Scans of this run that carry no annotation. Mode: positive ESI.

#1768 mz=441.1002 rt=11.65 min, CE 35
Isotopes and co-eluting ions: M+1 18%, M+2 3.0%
tall (over 20%): 324.960 342.857 423.016
medium (5 to 20%): 260.926 278.923
short (up to 5%): 162.953 307.041 387.038 422.324

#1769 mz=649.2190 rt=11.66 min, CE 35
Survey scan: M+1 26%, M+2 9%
tall (over 20%): 382.459 631.031

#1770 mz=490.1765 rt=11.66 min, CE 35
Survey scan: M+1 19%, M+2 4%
tall (over 20%): 147.958 148.924
medium (5 to 20%): 320.260 343.696 344.304 451.906 472.750
short (up to 5%): 163.078 314.960 325.224 339.841 437.314

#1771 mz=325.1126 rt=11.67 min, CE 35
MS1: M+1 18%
tall (over 20%): 162.893 268.152 269.247 271.053 288.871
medium (5 to 20%): 126.905 144.895 306.940
short (up to 5%): 96.978 108.967 162.203 180.841 212.216 216.825 246.967 252.840 258.788

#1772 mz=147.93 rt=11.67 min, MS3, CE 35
tall (over 20%): 129.991
medium (5 to 20%): 102.003

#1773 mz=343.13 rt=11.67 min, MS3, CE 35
tall (over 20%): 163.124 324.862

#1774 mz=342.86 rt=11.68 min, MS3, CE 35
tall (over 20%): 162.905 324.694

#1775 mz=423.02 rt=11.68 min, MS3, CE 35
tall (over 20%): 162.871 257.735 261.019 271.154 387.001
medium (5 to 20%): 145.064 221.017 225.118 320.617 324.667 325.355 374.705

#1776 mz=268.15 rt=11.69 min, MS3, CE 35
tall (over 20%): 212.166
short (up to 5%): 149.124 252.062

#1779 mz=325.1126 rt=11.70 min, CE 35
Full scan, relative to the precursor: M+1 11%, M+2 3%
tall (over 20%): 144.842 162.866 268.109 270.987 288.857
medium (5 to 20%): 126.923 252.889 269.275 307.167
short (up to 5%): 96.946 98.869 109.001 117.039 212.246 222.894 241.120 247.034 258.298 259.039 279.331

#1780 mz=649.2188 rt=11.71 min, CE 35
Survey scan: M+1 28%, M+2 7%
tall (over 20%): 324.990 486.876
medium (5 to 20%): 289.087 631.051
short (up to 5%): 258.972 342.982 450.712 466.889 468.474 505.128 613.098 629.244 630.321

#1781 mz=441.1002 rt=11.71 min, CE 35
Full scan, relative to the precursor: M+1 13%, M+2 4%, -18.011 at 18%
tall (over 20%): 261.014 278.890 324.893 343.017 422.989
medium (5 to 20%): 342.417
short (up to 5%): 162.966 271.118 306.960 386.877 422.302

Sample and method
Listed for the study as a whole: food metagenome, blank sample
MS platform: LTQ-FT (Thermo Fisher Scientific)
Sample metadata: food: Lactic acid bacteria beverages; organism: food metagenome
Title: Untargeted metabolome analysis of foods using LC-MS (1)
